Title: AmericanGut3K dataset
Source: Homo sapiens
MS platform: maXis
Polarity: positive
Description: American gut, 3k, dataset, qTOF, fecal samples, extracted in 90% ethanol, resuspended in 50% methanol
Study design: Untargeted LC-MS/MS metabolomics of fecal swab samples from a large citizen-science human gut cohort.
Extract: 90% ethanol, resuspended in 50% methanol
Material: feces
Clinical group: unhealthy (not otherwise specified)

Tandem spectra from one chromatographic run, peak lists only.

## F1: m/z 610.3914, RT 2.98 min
87.0428,2 / 89.0588,19 / 131.0701,1 / 133.0856,22 / 134.0886,2 / 175.0953,2 / 177.1119,11 / 221.1380,4 / 265.1649,3 / 309.1915,2 / 353.2162,1 / 547.3314,1 / 591.3591,46 / 592.3621,13 / 593.3651,3 / 608.3856,100 / 610.3906,7

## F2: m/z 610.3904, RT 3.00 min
87.0430,2 / 89.0589,21 / 90.0619,1 / 131.0701,1 / 133.0854,24 / 134.0885,2 / 175.0956,1 / 177.1119,12 / 221.1382,4 / 265.1638,2 / 309.1901,2 / 353.2184,2 / 397.2427,1 / 547.3326,1 / 591.3591,50 / 592.3611,14 / 593.3641,3 / 608.3857,100 / 610.3904,7

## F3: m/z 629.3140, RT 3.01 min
81.0336,1 / 132.0048,1 / 157.1045,1 / 172.1141,1 / 177.1178,1 / 269.3300,1 / 273.1421,1 / 295.1377,1 / 315.1507,1 / 315.6770,1 / 322.1434,1 / 324.6871,1 / 366.7010,1 / 411.2455,1 / 493.7638,1 / 569.3152,6 / 570.3184,2 / 593.8920,1 / 626.3359,1 / 627.2593,1 / 627.3201,36 / 629.3146,100

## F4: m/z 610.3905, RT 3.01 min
87.0430,2 / 89.0588,17 / 131.0695,1 / 133.0855,20 / 134.0892,2 / 175.0972,1 / 177.1118,9 / 221.1387,3 / 265.1649,2 / 309.1892,2 / 353.2162,1 / 591.3578,44 / 592.3613,12 / 593.3642,2 / 608.3847,100 / 610.3888,7

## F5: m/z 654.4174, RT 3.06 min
87.0431,2 / 89.0589,19 / 131.0704,1 / 133.0855,22 / 134.0885,1 / 175.0965,1 / 177.1122,9 / 221.1380,3 / 265.1635,2 / 309.1898,1 / 353.2177,1 / 635.3848,36 / 636.3882,11 / 637.3901,3 / 652.4116,100 / 654.4160,8

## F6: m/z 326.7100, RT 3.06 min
80.0535,10 / 89.0591,100 / 102.0666,12 / 107.0682,5 / 124.0791,7 / 131.0724,6 / 133.0855,88 / 144.0766,10 / 146.0936,12 / 155.0979,16 / 164.0699,12 / 166.0891,17 / 168.1082,6 / 175.0949,5 / 177.1108,46 / 178.1149,5 / 182.0795,7 / 188.1019,6 / 199.1260,9 / 221.1366,19 / 265.1606,7 / 318.1945,8

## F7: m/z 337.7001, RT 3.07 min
89.0588,100 / 133.0841,52 / 144.0767,49 / 166.0896,56 / 177.1112,29 / 188.1031,46 / 189.0397,12 / 207.0558,16 / 210.1163,30 / 218.0973,12 / 232.1294,14 / 233.0693,23 / 240.1108,13 / 251.0779,35 / 254.1413,13 / 277.0957,31 / 293.1427,15 / 315.1575,51 / 315.6601,18 / 321.1224,14 / 329.1896,28 / 329.6905,17

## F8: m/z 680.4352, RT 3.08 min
89.0583,100 / 90.0635,87 / 133.0841,96 / 147.0840,65 / 176.1117,74 / 181.1364,65 / 203.1164,63 / 229.1332,76 / 260.1505,72 / 325.0947,70 / 338.9823,80 / 340.2408,76 / 349.0427,63 / 372.1560,61 / 484.2935,100 / 573.0489,76 / 591.3625,61 / 622.0249,65 / 635.3784,76 / 669.7775,70 / 677.2870,93 / 677.3421,100

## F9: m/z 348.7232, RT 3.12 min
80.0539,9 / 87.0437,5 / 89.0587,100 / 90.0619,4 / 102.0666,9 / 124.0801,12 / 131.0690,3 / 133.0854,88 / 144.0770,5 / 146.0944,7 / 155.0990,23 / 166.0892,7 / 168.1057,3 / 177.1116,55 / 178.1140,3 / 188.1001,4 / 199.1259,18 / 221.1390,20 / 243.1521,8 / 265.1621,5 / 340.2108,17 / 340.7078,6

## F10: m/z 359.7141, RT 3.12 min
89.0587,100 / 90.0636,7 / 133.0853,80 / 134.0887,10 / 144.0766,53 / 166.0895,65 / 175.0951,8 / 177.1115,30 / 188.1044,57 / 207.0546,10 / 210.1176,34 / 221.1397,10 / 232.1294,13 / 251.0788,10 / 254.1445,10 / 283.1725,7 / 321.1209,7 / 337.1665,8 / 340.2082,8 / 340.7104,7 / 351.1995,37 / 351.7056,9

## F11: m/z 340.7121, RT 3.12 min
80.0540,19 / 87.0438,5 / 89.0589,100 / 90.0620,4 / 102.0667,24 / 107.0691,2 / 111.0735,4 / 124.0805,25 / 131.0701,4 / 133.0856,99 / 134.0890,5 / 142.0912,2 / 146.0932,10 / 155.0988,26 / 156.1026,2 / 164.1046,4 / 168.1064,3 / 175.0967,2 / 177.1115,40 / 178.1158,3 / 199.1243,5 / 221.1373,6

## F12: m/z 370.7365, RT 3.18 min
80.0538,6 / 87.0429,5 / 89.0590,100 / 90.0632,4 / 102.0672,14 / 124.0805,12 / 133.0854,98 / 134.0889,4 / 144.0778,9 / 146.0931,9 / 155.0986,31 / 164.1052,5 / 166.0893,8 / 177.1126,62 / 178.1142,4 / 188.1032,5 / 199.1251,23 / 221.1389,33 / 243.1521,9 / 265.1660,7 / 362.2223,16 / 369.1527,16

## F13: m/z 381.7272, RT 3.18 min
89.0590,100 / 133.0853,76 / 134.0883,9 / 144.0765,28 / 155.1000,8 / 166.0896,49 / 177.1124,46 / 188.1017,29 / 199.1257,6 / 210.1161,25 / 221.1382,15 / 232.1303,23 / 233.0705,5 / 251.0794,8 / 254.1435,13 / 265.1618,6 / 276.1596,5 / 283.1732,6 / 362.2219,8 / 362.7275,12 / 373.2137,35 / 373.7182,8

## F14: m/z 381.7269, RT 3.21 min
89.0587,100 / 102.0686,8 / 133.0855,64 / 144.0769,42 / 166.0901,38 / 177.1127,35 / 188.1051,25 / 199.1261,10 / 210.1154,27 / 221.1385,14 / 232.1314,11 / 233.0654,8 / 251.0808,6 / 254.1452,8 / 265.1711,8 / 276.1526,8 / 283.1805,6 / 359.1833,7 / 362.7207,9 / 370.7409,6 / 373.2151,34 / 373.7166,12

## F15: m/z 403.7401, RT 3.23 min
89.0591,100 / 124.0814,8 / 133.0854,85 / 134.0877,10 / 144.0768,30 / 155.0986,9 / 166.0897,40 / 177.1117,44 / 188.1020,41 / 199.1281,13 / 210.1177,19 / 221.1359,17 / 232.1319,15 / 243.1491,8 / 254.1418,10 / 265.1635,10 / 276.1571,9 / 384.2407,17 / 384.7361,16 / 395.2275,41 / 395.7301,12 / 396.2298,6

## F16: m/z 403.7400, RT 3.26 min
80.0540,8 / 89.0593,100 / 90.0630,15 / 133.0850,90 / 134.0879,10 / 144.0775,24 / 155.0985,8 / 164.1059,8 / 166.0898,46 / 177.1120,38 / 188.1030,33 / 199.1262,29 / 210.1163,28 / 221.1369,18 / 232.1277,16 / 243.1542,10 / 254.1453,15 / 283.1739,12 / 384.2386,20 / 384.7349,15 / 395.2275,37 / 395.7307,23

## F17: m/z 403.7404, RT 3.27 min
89.0583,100 / 131.0695,7 / 133.0850,74 / 144.0762,27 / 155.0989,10 / 166.0912,56 / 175.0972,8 / 177.1124,38 / 178.1143,7 / 188.1044,19 / 191.1425,8 / 199.1243,17 / 210.1145,16 / 221.1398,18 / 232.1256,13 / 276.1707,8 / 283.1738,7 / 373.2127,9 / 384.2365,21 / 384.7369,23 / 395.2305,45 / 395.7262,16

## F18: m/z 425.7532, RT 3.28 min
89.0588,100 / 133.0852,86 / 144.0764,26 / 155.0998,13 / 166.0898,36 / 177.1115,47 / 188.1033,35 / 199.1247,15 / 210.1158,30 / 221.1387,19 / 232.1306,24 / 243.1505,13 / 254.1419,15 / 265.1646,7 / 276.1548,9 / 373.2184,7 / 406.2513,26 / 406.7487,12 / 414.7627,9 / 415.2620,7 / 417.2412,54 / 417.7436,25

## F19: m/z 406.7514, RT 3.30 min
80.0544,6 / 87.0426,7 / 89.0591,100 / 90.0647,3 / 102.0671,22 / 107.0686,8 / 124.0803,17 / 133.0854,71 / 134.0911,3 / 146.0925,7 / 155.0991,33 / 164.1055,3 / 168.1076,4 / 177.1117,44 / 178.1176,3 / 199.1291,7 / 200.1299,4 / 221.1387,14 / 239.1473,4 / 283.1784,3 / 309.1887,4 / 405.2394,3

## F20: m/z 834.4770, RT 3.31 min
89.0575,6 / 133.0802,4 / 141.0532,3 / 145.0637,3 / 167.0692,4 / 178.1138,5 / 196.1219,3 / 199.0836,4 / 222.1482,3 / 249.1598,3 / 253.1452,4 / 366.2687,5 / 373.6646,3 / 470.2794,3 / 548.7278,4 / 795.7808,4 / 808.5102,4 / 814.5065,3 / 830.5384,12 / 831.4739,4 / 832.3583,4 / 834.4758,100

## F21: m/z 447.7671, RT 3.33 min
89.0586,100 / 102.0674,10 / 133.0851,99 / 144.0762,19 / 146.0930,6 / 166.0897,23 / 177.1106,47 / 188.1035,29 / 199.1256,10 / 210.1160,24 / 221.1406,15 / 232.1301,12 / 243.1529,18 / 254.1432,22 / 265.1646,11 / 276.1572,9 / 309.1905,6 / 428.2623,18 / 428.7614,19 / 436.7745,14 / 439.2552,51 / 439.7559,13

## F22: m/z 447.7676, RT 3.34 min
80.0563,12 / 89.0588,100 / 90.0620,10 / 124.0802,15 / 133.0853,92 / 134.0883,12 / 144.0769,19 / 155.0987,12 / 166.0893,29 / 177.1129,62 / 188.1024,32 / 199.1256,18 / 210.1126,23 / 221.1374,34 / 232.1261,17 / 254.1405,12 / 265.1683,14 / 428.2612,44 / 436.7790,11 / 437.2763,12 / 439.2552,64 / 439.7607,32

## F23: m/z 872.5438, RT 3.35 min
83.0880,4 / 87.0419,6 / 89.0582,26 / 121.1009,5 / 133.0827,22 / 134.0885,5 / 149.0946,7 / 169.0851,4 / 177.1102,12 / 213.1251,7 / 221.1435,5 / 231.0845,4 / 441.2709,6 / 510.9999,4 / 558.1602,4 / 690.6971,7 / 762.1853,5 / 768.1894,5 / 855.5432,6 / 856.5139,7 / 857.5303,4 / 872.5461,100

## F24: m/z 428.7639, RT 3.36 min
80.0478,5 / 87.0418,10 / 89.0588,100 / 102.0673,22 / 117.0518,5 / 124.0810,8 / 133.0847,77 / 146.0942,9 / 155.0985,14 / 175.0979,5 / 177.1105,27 / 182.1710,5 / 190.1186,6 / 199.1319,8 / 206.0838,5 / 221.1508,10 / 243.1514,8 / 265.1643,7 / 298.9003,5 / 330.0465,5 / 387.4755,5 / 427.2158,6

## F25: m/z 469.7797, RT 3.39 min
89.0588,100 / 133.0854,62 / 144.0764,16 / 166.0899,26 / 177.1123,35 / 178.1139,7 / 188.1028,22 / 189.0453,6 / 199.1241,8 / 210.1171,18 / 221.1389,15 / 232.1282,23 / 243.1534,6 / 254.1426,8 / 265.1613,5 / 283.1707,6 / 450.2762,26 / 450.7775,6 / 458.7913,24 / 459.2966,5 / 461.2668,41 / 461.7694,22

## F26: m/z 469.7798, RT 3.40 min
89.0586,100 / 117.0900,9 / 133.0839,78 / 144.0785,29 / 166.0902,34 / 177.1117,54 / 188.1028,28 / 189.0381,8 / 199.1286,7 / 207.0585,8 / 210.1177,24 / 221.1343,8 / 232.1323,25 / 243.1566,19 / 265.1664,9 / 417.2359,9 / 450.2760,19 / 450.7580,10 / 458.7921,29 / 459.2832,11 / 461.2673,32 / 461.7691,15

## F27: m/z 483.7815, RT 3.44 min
87.0385,6 / 89.0590,100 / 90.0626,7 / 124.0804,7 / 133.0851,75 / 134.0884,11 / 144.0778,19 / 155.1006,11 / 166.0907,13 / 168.1098,6 / 177.1126,36 / 178.1181,6 / 188.1037,21 / 199.1260,14 / 210.1113,10 / 221.1411,18 / 243.1545,9 / 276.1597,10 / 283.1734,11 / 309.1882,6 / 481.2639,9 / 481.2984,5

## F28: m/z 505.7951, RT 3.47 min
87.0428,20 / 89.0581,90 / 90.0610,12 / 124.0795,7 / 131.0699,9 / 133.0855,100 / 134.0902,9 / 142.0912,7 / 144.0780,21 / 155.1008,14 / 166.0913,16 / 168.1050,6 / 175.0968,8 / 177.1129,63 / 188.1026,18 / 199.1244,12 / 210.1123,9 / 221.1385,28 / 243.1488,9 / 265.1714,7 / 395.2346,7 / 505.7906,10

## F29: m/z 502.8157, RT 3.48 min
87.0415,13 / 89.0586,96 / 131.0681,9 / 133.0854,100 / 144.0770,13 / 146.0945,7 / 155.0976,12 / 175.0943,11 / 177.1122,76 / 178.1160,6 / 188.1061,16 / 199.1234,15 / 210.1160,16 / 221.1383,33 / 232.1343,7 / 243.1516,15 / 327.2018,6 / 353.2158,5 / 494.3008,6 / 494.8010,6 / 501.2612,13 / 502.8121,12

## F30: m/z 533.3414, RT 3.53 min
89.0579,100 / 103.0396,35 / 124.0867,14 / 133.0840,98 / 166.0875,15 / 177.1133,77 / 188.1022,30 / 199.1219,22 / 210.1133,35 / 221.1351,23 / 232.1297,15 / 237.0753,15 / 254.1460,31 / 277.0939,19 / 516.3184,28 / 516.8121,23 / 524.8224,35 / 525.3328,15 / 525.8293,16 / 527.3104,57 / 531.7853,15 / 533.3412,15

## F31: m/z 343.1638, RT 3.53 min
83.0841,6 / 91.0553,6 / 110.0963,7 / 131.0837,5 / 149.1324,5 / 157.1340,5 / 220.0440,9 / 225.1560,6 / 239.0608,6 / 248.2893,11 / 249.1243,6 / 259.0351,6 / 259.0859,8 / 280.1944,11 / 304.9771,6 / 308.1571,6 / 310.9171,5 / 324.2155,5 / 326.6617,8 / 327.1468,6 / 341.1308,13 / 343.1672,100

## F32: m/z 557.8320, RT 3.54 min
89.0589,68 / 102.0701,12 / 133.0852,100 / 134.0870,13 / 144.0766,15 / 166.0908,27 / 177.1122,44 / 188.1039,33 / 210.1171,18 / 221.1367,27 / 232.1277,20 / 254.1416,20 / 276.1603,26 / 538.3284,15 / 546.8425,34 / 547.3446,40 / 549.3210,83 / 549.8300,34 / 550.3252,13 / 555.3578,13 / 555.8613,14 / 557.8356,61

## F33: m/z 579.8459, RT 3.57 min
89.0582,74 / 102.0682,12 / 111.0722,11 / 133.0855,100 / 144.0776,19 / 177.1145,46 / 188.1014,8 / 221.1368,23 / 230.1546,9 / 254.1420,11 / 298.1666,12 / 317.7032,9 / 549.3171,10 / 560.8527,10 / 568.8553,38 / 569.3577,28 / 569.8574,9 / 571.3292,32 / 571.8389,39 / 577.3737,26 / 577.8741,31 / 579.8479,77

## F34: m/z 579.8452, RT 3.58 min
87.0422,10 / 89.0580,43 / 133.0856,100 / 144.0791,18 / 166.0902,11 / 177.1126,52 / 188.1015,10 / 199.1230,10 / 210.1163,11 / 243.1535,15 / 309.1882,13 / 560.3427,16 / 560.8470,9 / 568.8535,25 / 569.3554,35 / 569.8569,13 / 571.3356,28 / 571.8344,27 / 572.3361,13 / 577.3658,20 / 577.8724,28 / 579.8457,71

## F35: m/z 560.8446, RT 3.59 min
87.0431,19 / 89.0581,59 / 90.0629,6 / 102.0683,12 / 124.0799,20 / 133.0856,100 / 134.0911,11 / 146.0974,6 / 155.0988,16 / 164.1060,6 / 175.0952,6 / 177.1112,65 / 178.1135,7 / 199.1241,19 / 200.1224,6 / 203.1369,5 / 221.1401,32 / 243.1537,15 / 265.1644,6 / 283.1714,8 / 307.1761,6 / 371.2342,7

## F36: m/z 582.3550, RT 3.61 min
87.0452,32 / 89.0587,73 / 90.0609,7 / 102.0670,18 / 124.0780,18 / 133.0850,100 / 146.0921,8 / 155.1020,27 / 168.1081,9 / 175.0971,25 / 177.1116,96 / 199.1236,36 / 221.1407,55 / 239.1491,8 / 243.1534,16 / 263.1497,7 / 265.1642,20 / 287.1786,8 / 309.1888,11 / 397.2365,10 / 571.3312,14 / 579.8514,18

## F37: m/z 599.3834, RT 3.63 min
89.0580,76 / 103.0415,11 / 117.0868,11 / 124.0797,11 / 133.0851,100 / 144.0750,11 / 155.1022,14 / 177.1113,54 / 178.1134,10 / 188.1020,10 / 219.1257,10 / 221.1415,21 / 243.1512,16 / 254.1394,14 / 274.1798,18 / 276.1565,14 / 295.6958,14 / 590.8676,54 / 591.3690,23 / 593.3415,37 / 593.8615,13 / 599.3849,35

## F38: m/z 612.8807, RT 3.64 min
87.0419,12 / 89.0588,84 / 117.0896,11 / 131.0682,11 / 133.0849,100 / 134.0878,15 / 166.0894,15 / 177.1118,75 / 188.1045,18 / 199.1219,13 / 210.1187,11 / 221.1379,50 / 232.1284,19 / 243.1511,18 / 252.1696,12 / 254.1446,15 / 265.1623,18 / 276.1580,12 / 309.1895,12 / 604.3666,15 / 611.3247,33 / 612.8784,12

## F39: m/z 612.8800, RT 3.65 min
87.0452,11 / 89.0585,84 / 124.0797,13 / 133.0848,100 / 134.0888,12 / 144.0736,10 / 147.0648,10 / 166.0896,14 / 177.1118,88 / 178.1162,12 / 199.1241,18 / 210.1205,16 / 221.1399,21 / 243.1497,27 / 254.1423,18 / 265.1638,28 / 287.1730,11 / 371.2292,12 / 397.2382,12 / 604.3708,10 / 611.3317,25 / 612.8809,21

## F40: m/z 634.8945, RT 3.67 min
87.0430,9 / 89.0580,50 / 102.0675,9 / 117.0916,10 / 124.0816,7 / 133.0852,100 / 134.0888,9 / 146.0946,7 / 177.1135,39 / 178.1163,7 / 188.1051,17 / 199.1250,7 / 221.1383,40 / 243.1503,10 / 254.1447,7 / 295.6874,10 / 353.2179,10 / 626.3706,7 / 626.8870,8 / 631.8649,7 / 633.3375,23 / 634.8970,17

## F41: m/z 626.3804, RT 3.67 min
87.0442,4 / 89.0586,21 / 133.0851,25 / 155.0977,8 / 177.1122,18 / 199.1260,15 / 221.1393,12 / 243.1490,6 / 245.9349,4 / 265.1623,3 / 267.9444,3 / 269.9363,4 / 289.9403,3 / 309.1884,3 / 476.9991,4 / 541.0023,7 / 615.3665,3 / 622.0349,4 / 623.0325,100 / 623.8725,6 / 624.0328,35 / 624.3633,4

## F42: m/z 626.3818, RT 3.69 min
87.0432,3 / 89.0581,7 / 117.0883,3 / 124.0809,3 / 133.0860,12 / 177.1135,5 / 204.9758,3 / 245.9366,4 / 247.9357,5 / 265.1618,3 / 274.9328,3 / 289.9440,3 / 331.9473,3 / 476.9955,3 / 478.9844,4 / 541.0087,10 / 542.0130,4 / 559.0142,3 / 622.0411,5 / 623.0314,100 / 623.8767,3 / 624.0278,25

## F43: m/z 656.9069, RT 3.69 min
80.0541,17 / 89.0590,100 / 90.0619,8 / 103.0373,7 / 117.0887,8 / 124.0799,10 / 133.0841,83 / 166.0895,10 / 175.0956,10 / 177.1123,22 / 199.1182,10 / 221.1370,33 / 238.1571,8 / 243.1466,23 / 265.1562,12 / 340.2138,11 / 363.0863,9 / 397.2409,11 / 635.4374,8 / 654.8740,8 / 655.3751,9 / 656.9091,13

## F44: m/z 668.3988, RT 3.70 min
87.0413,20 / 89.0584,100 / 133.0843,84 / 134.0882,16 / 155.0968,11 / 177.1117,39 / 188.1027,12 / 210.1143,13 / 232.1241,15 / 254.1467,11 / 327.2083,11 / 441.2627,16 / 641.9049,9 / 656.9088,22 / 657.4151,27 / 658.4070,17 / 659.3877,42 / 660.3470,11 / 665.4171,62 / 665.9224,54 / 666.4233,15 / 668.4013,74

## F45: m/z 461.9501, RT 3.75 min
80.0537,29 / 89.0584,90 / 90.0638,12 / 102.0678,29 / 106.0305,7 / 111.0687,7 / 124.0806,29 / 133.0854,100 / 134.0896,22 / 142.0911,10 / 146.0926,29 / 155.1006,40 / 164.1051,9 / 168.1206,8 / 177.1120,57 / 199.1242,7 / 221.1375,33 / 243.1576,7 / 251.0932,7 / 256.1780,7 / 265.1633,7 / 276.1360,9

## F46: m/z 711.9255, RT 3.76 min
89.0374,15 / 89.0581,60 / 97.0660,16 / 131.0796,10 / 133.0857,42 / 144.0764,28 / 177.1127,40 / 219.1212,10 / 221.1366,16 / 265.1637,19 / 318.1996,12 / 395.1835,13 / 441.2598,11 / 455.1862,10 / 666.8867,15 / 700.9339,61 / 701.4357,18 / 702.4451,13 / 703.4048,14 / 709.4477,81 / 709.9451,71 / 711.9252,100

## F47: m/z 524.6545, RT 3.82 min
89.0575,87 / 102.0667,22 / 124.0837,16 / 125.0998,16 / 133.0863,100 / 134.0880,26 / 146.0928,22 / 166.0885,44 / 177.1110,69 / 182.0911,18 / 188.1044,56 / 210.1177,47 / 221.1385,32 / 232.1239,34 / 250.8020,26 / 254.1420,36 / 265.1894,16 / 293.1807,23 / 294.8415,20 / 323.8482,17 / 397.2414,30 / 439.9162,16

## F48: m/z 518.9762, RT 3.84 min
80.0545,29 / 89.0592,86 / 90.0619,15 / 102.0659,9 / 111.0753,12 / 117.0918,9 / 124.0786,19 / 133.0853,100 / 146.0985,11 / 154.9639,10 / 155.0971,10 / 164.1074,9 / 166.0882,17 / 175.0966,8 / 177.1111,59 / 188.1032,16 / 190.1180,9 / 199.1265,25 / 221.1406,31 / 252.1551,7 / 265.1596,12 / 430.0396,8

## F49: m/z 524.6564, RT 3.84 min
80.0536,11 / 87.0424,15 / 89.0581,100 / 124.0796,29 / 133.0857,98 / 146.0930,12 / 155.0993,25 / 166.0898,24 / 177.1103,64 / 188.1024,18 / 190.1184,11 / 199.1263,34 / 208.1357,10 / 221.1403,26 / 243.1503,9 / 272.1841,10 / 287.1685,11 / 295.2196,10 / 353.1989,11 / 419.2321,12 / 503.2980,8 / 520.9623,12

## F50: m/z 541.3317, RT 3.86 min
87.0449,11 / 89.0596,51 / 102.0662,8 / 124.0798,9 / 131.0690,9 / 133.0854,100 / 134.0888,11 / 144.0763,10 / 146.0928,12 / 155.0993,10 / 166.0896,15 / 168.1057,11 / 177.1115,48 / 188.1028,9 / 199.1240,13 / 210.1148,13 / 221.1390,28 / 232.1273,11 / 243.1517,9 / 253.7897,6 / 254.1440,7 / 533.6566,7

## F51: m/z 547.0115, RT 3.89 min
80.0542,12 / 89.0581,100 / 102.0664,23 / 113.0616,8 / 117.0877,7 / 124.0803,11 / 131.0716,12 / 133.0845,86 / 144.0769,24 / 155.0981,23 / 160.1094,8 / 166.0872,8 / 177.1132,49 / 183.9674,8 / 188.1028,8 / 199.1281,25 / 210.1149,13 / 221.1366,32 / 232.8171,8 / 327.2063,12 / 437.2542,8 / 481.2477,10

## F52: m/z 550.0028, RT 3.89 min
80.0542,14 / 87.0419,16 / 89.0588,71 / 90.0641,7 / 95.0474,7 / 102.0665,17 / 115.0773,8 / 117.0885,7 / 124.0805,19 / 131.0691,11 / 133.0856,100 / 146.0939,23 / 155.1003,28 / 168.1057,8 / 177.1121,55 / 188.1054,9 / 190.1196,10 / 199.1250,18 / 210.1235,10 / 221.1392,31 / 243.1499,10 / 265.1619,9

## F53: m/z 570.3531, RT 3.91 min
80.0549,16 / 87.0451,15 / 89.0583,79 / 90.0584,10 / 102.0681,19 / 117.0794,9 / 124.0794,18 / 133.0848,100 / 146.0933,15 / 155.0997,19 / 166.0930,11 / 168.1077,8 / 177.1117,43 / 178.1142,7 / 188.1066,8 / 199.1233,17 / 210.1158,14 / 221.1376,34 / 243.1513,11 / 265.1614,21 / 547.3494,8 / 563.0029,13

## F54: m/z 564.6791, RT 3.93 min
89.0588,52 / 102.0683,9 / 133.0868,100 / 155.0958,15 / 169.0218,9 / 177.1118,38 / 182.0785,9 / 184.1277,9 / 199.1243,26 / 221.1377,19 / 243.1411,10 / 265.1468,10 / 265.1671,17 / 268.0562,9 / 326.1969,9 / 328.2052,10 / 344.9855,10 / 371.2283,9 / 397.2426,16 / 458.9272,11 / 461.3599,12 / 547.3258,9

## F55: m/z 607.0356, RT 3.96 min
87.0469,15 / 89.0581,82 / 102.0667,19 / 124.0801,22 / 133.0862,100 / 146.0947,14 / 155.1000,25 / 166.0872,9 / 177.1139,74 / 199.1248,30 / 210.1167,16 / 219.1246,14 / 221.1373,16 / 232.0453,11 / 233.1467,8 / 243.1500,18 / 251.1044,8 / 254.1452,8 / 265.1631,10 / 287.1750,10 / 593.2997,11 / 605.3203,9

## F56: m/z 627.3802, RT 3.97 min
80.0558,7 / 87.0436,9 / 89.0577,30 / 90.0656,8 / 124.0838,10 / 133.0846,58 / 155.0974,9 / 175.0964,11 / 177.1109,28 / 189.0506,8 / 215.1291,10 / 247.9324,8 / 265.1664,15 / 290.1669,8 / 299.8292,9 / 333.9416,10 / 537.8161,9 / 542.0068,9 / 624.0375,100 / 624.3000,10 / 625.0369,12 / 625.3779,9

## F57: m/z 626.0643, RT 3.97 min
80.0528,3 / 102.0661,3 / 133.0855,6 / 177.1135,4 / 221.1371,4 / 228.9097,2 / 243.9401,2 / 245.9368,5 / 246.9223,3 / 247.9321,4 / 269.9354,4 / 270.9278,3 / 274.9262,3 / 393.9709,2 / 394.9712,3 / 477.9908,2 / 478.9936,3 / 539.9993,3 / 541.0117,7 / 622.0268,15 / 623.0320,100 / 624.0309,18

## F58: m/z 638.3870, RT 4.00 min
80.0554,26 / 89.0598,67 / 102.0660,40 / 117.0916,15 / 124.0797,16 / 133.0838,40 / 147.0462,14 / 151.0851,12 / 155.0997,43 / 173.1346,13 / 177.1122,100 / 199.1248,28 / 221.1398,42 / 243.1514,27 / 254.1467,17 / 265.1710,30 / 293.1387,16 / 354.0532,12 / 371.2295,14 / 447.2806,14 / 623.3146,14 / 635.3437,15

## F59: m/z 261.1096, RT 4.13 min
90.9761,45 / 111.1126,41 / 114.0989,55 / 123.1073,60 / 133.0708,87 / 137.0953,60 / 137.9649,51 / 149.0145,100 / 168.9798,40 / 179.1110,41 / 180.1083,51 / 192.1092,41 / 197.1166,81 / 214.1583,45 / 215.1196,40 / 223.0429,60 / 225.0912,60 / 242.2116,38 / 244.1574,41 / 248.8780,49

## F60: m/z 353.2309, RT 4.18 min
89.0581,4 / 99.1163,7 / 143.0934,5 / 195.1313,6 / 199.0915,4 / 215.0873,5 / 219.1587,4 / 231.0906,8 / 242.1457,6 / 255.1410,4 / 265.0992,5 / 290.1857,5 / 294.2279,4 / 295.2431,5 / 296.1124,5 / 334.2647,9 / 337.2605,10 / 338.9855,5 / 339.2794,6 / 351.2038,8 / 351.2633,4 / 353.2302,100
